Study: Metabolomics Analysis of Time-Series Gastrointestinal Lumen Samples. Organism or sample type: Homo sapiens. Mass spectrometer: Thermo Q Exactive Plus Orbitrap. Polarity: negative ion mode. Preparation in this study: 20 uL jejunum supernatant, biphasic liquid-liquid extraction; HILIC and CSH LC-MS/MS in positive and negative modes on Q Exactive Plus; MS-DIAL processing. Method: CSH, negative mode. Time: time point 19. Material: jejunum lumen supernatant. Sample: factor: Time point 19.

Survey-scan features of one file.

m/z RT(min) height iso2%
212.0992 12.30 1.2e5 -
341.1265 12.30 1.2e5 -
1328.0846 12.30 5.8e4 -
337.2351 12.31 3.3e5 -
172.0965 12.31 3.0e5 -
255.1527 12.31 2.0e5 -
233.1539 12.31 1.7e5 -
155.0698 12.31 1.3e5 -
417.3040 12.31 6.6e4 -
320.9703 12.31 6.4e4 -
201.0242 12.32 7.3e4 -
326.1867 12.33 1.6e5 -
226.1438 12.33 1.1e5 -
115.9191 12.33 7.8e4 -
194.9874 12.33 6.5e4 -
146.0232 12.33 1.2e5 -
282.2510 12.33 1.2e5 -
215.0807 12.33 6.8e4 -
213.0142 12.35 1.9e5 -
354.2641 12.35 1.5e5 -
215.0808 12.35 6.5e4 -
174.1122 12.36 1.6e5 -
185.1536 12.36 7.3e4 -
292.0098 12.36 5.9e4 -
135.0343 12.36 2.4e5 -
235.9787 12.36 7.9e4 -
129.0906 12.37 3.6e5 -
151.0386 12.37 1.7e5 -
184.0965 12.37 1.5e5 -
287.1139 12.37 1.3e5 -
255.2243 12.37 7.6e4 -
284.9896 12.37 7.2e4 -
482.9847 12.37 5.9e4 -
294.1785 12.38 3.2e5 -
232.1694 12.38 2.0e5 -
213.0207 12.38 1.5e5 -
387.0614 12.38 7.8e4 -
309.1700 12.38 7.4e4 -
421.2978 12.38 7.2e4 -
173.0805 12.38 6.6e4 -
269.2116 12.38 6.5e4 -
136.0151 12.38 6.4e4 -
420.9391 12.38 5.6e4 -
433.3167 12.39 8.7e4 -
252.9463 12.39 7.0e4 -
287.1860 12.39 5.9e4 -
196.0238 12.39 2.1e5 -
423.2750 12.39 7.2e4 -
349.0402 12.39 6.9e4 -
294.2430 12.39 5.8e4 -
273.9780 12.40 6.1e4 -
128.0031 12.40 6.1e4 -
129.0542 12.41 2.8e5 -
199.1692 12.41 2.2e5 -
211.0943 12.41 6.1e4 -
344.1347 12.41 6.0e4 -
357.2826 12.42 1.8e5 -
212.0484 12.42 1.8e5 -
181.0527 12.42 1.5e5 -
292.1911 12.42 1.3e5 -
185.1168 12.42 1.2e5 -
254.0999 12.42 7.0e4 -
370.0324 12.42 6.8e4 -
187.1154 12.42 6.0e4 -
213.9250 12.42 4.7e5 -
171.1377 12.42 3.6e5 -
370.2428 12.42 2.8e5 -
417.3211 12.42 2.7e5 -
411.2867 12.42 2.5e5 -
1371.1335 12.42 1.8e5 -
240.1597 12.42 1.5e5 -
269.2478 12.42 1.4e5 -
298.9217 12.42 6.4e4 -
441.2795 12.42 6.4e4 -
209.0940 12.42 6.2e4 -
167.9379 12.42 6.0e4 -
419.2382 12.42 6.0e4 -
240.1047 12.42 5.9e4 -
187.1327 12.42 5.7e4 -
198.1121 12.42 5.7e4 -
171.1013 12.43 5.0e5 -
297.1521 12.43 3.5e5 -
352.2120 12.43 2.1e5 -
239.1259 12.43 1.6e5 -
486.9716 12.43 5.7e4 -
1370.1306 12.44 1.1e5 -
146.0232 12.45 6.8e4 -
137.0260 12.46 1.9e5 -
370.2587 12.46 1.3e5 -
332.2353 12.46 1.2e5 -
212.9312 12.46 9.6e4 -
123.0106 12.46 2.5e5 -
212.0517 12.46 2.2e5 -
199.0440 12.46 1.3e5 -
274.1804 12.47 2.6e5 -
417.3040 12.47 1.2e5 -
407.1865 12.47 7.0e4 -
241.0186 12.48 1.6e5 -
287.1968 12.48 1.4e5 -
349.0402 12.48 1.1e5 -
273.1815 12.48 1.1e5 -
215.0807 12.48 1.0e5 -
356.2797 12.49 3.7e5 -
372.2743 12.49 3.1e5 -
435.3404 12.49 2.5e5 -
439.2823 12.49 2.5e5 -
290.1753 12.49 2.0e5 -
238.9471 12.49 1.8e5 -
357.2825 12.49 1.8e5 -
375.1779 12.49 1.8e5 -
328.1674 12.49 1.7e5 -
410.2927 12.49 1.6e5 -
297.2425 12.49 1.4e5 -
350.9622 12.49 1.2e5 -
373.3132 12.49 1.2e5 -
393.1705 12.49 1.2e5 -
211.0944 12.49 1.1e5 -
187.0961 12.49 7.0e4 -
461.3655 12.50 1.2e5 -
208.9489 12.50 1.2e5 -
150.0004 12.50 7.7e4 -
347.0101 12.50 7.1e4 -
363.2562 12.50 7.1e4 -
119.0235 12.50 6.9e4 -
304.9952 12.50 6.9e4 -
406.9238 12.50 5.7e4 -
143.9899 12.50 2.2e5 -
140.9859 12.50 2.2e5 -
465.3246 12.50 1.8e5 -
115.0749 12.50 1.6e5 -
119.9454 12.50 1.3e5 -
116.0239 12.50 6.6e4 -
307.1129 12.50 6.2e4 -
227.2006 12.51 2.5e5 -
425.3375 12.51 1.7e5 -
132.0551 12.51 1.3e5 -
371.2358 12.51 1.3e5 -
123.0072 12.51 1.2e5 -
207.1378 12.51 7.1e4 -
185.1536 12.51 6.5e4 -
300.1255 12.51 6.4e4 -
440.2849 12.51 6.1e4 -
508.3741 12.52 6.4e4 -
242.9845 12.52 5.9e4 -
254.1000 12.52 5.9e4 -
141.0088 12.53 2.2e5 -
282.9749 12.53 1.8e5 -
137.0260 12.53 1.7e5 -
388.2693 12.53 1.1e5 -
320.9702 12.53 1.1e5 -
240.9823 12.53 6.7e4 -
322.0212 12.54 3.7e5 -
338.9361 12.54 2.0e5 -
135.0436 12.54 1.4e5 -
324.9207 12.54 1.2e5 -
137.0342 12.54 1.2e5 -
236.1041 12.54 1.1e5 -
340.9330 12.54 8.1e4 -
294.2429 12.54 6.1e4 -
394.2619 12.54 6.0e4 -
141.0221 12.54 1.9e5 -
239.0888 12.54 9.7e4 -
146.9643 12.54 6.4e4 -
252.9462 12.54 6.3e4 -
212.0993 12.55 1.9e5 -
192.9573 12.55 1.8e5 -
118.0282 12.56 2.6e5 -
241.2164 12.56 1.1e5 -
234.1335 12.56 5.8e4 -
160.0964 12.57 1.5e5 -
334.1056 12.57 1.2e5 -
197.0782 12.58 6.1e4 -
157.0855 12.59 4.4e5 -
263.9491 12.59 3.2e5 -
184.0964 12.59 1.9e5 -
144.1096 12.59 1.9e5 -
265.9460 12.59 1.4e5 -
441.2789 12.59 6.2e4 -
198.9407 12.59 5.8e4 -
326.9177 12.59 5.8e4 -
121.0279 12.60 4.2e5 -
389.2897 12.60 1.7e5 -
320.9700 12.60 1.3e5 -
402.9731 12.60 1.2e5 -
169.0857 12.60 7.1e4 -
197.0428 12.60 7.0e4 -
253.1051 12.60 6.0e4 -
140.1065 12.61 1.3e5 -
179.0732 12.61 7.7e4 -
512.9708 12.61 6.3e4 -
225.1096 12.61 3.4e5 -
268.1157 12.61 1.5e5 -
705.5518 12.61 6.1e4 -
118.9680 12.62 3.0e5 -
137.0260 12.63 2.0e5 -
241.1055 12.63 1.6e5 -
280.9776 12.64 4.8e5 -
204.9395 12.64 7.1e4 -
420.9392 12.64 6.7e4 -
143.0698 12.65 2.3e5 -
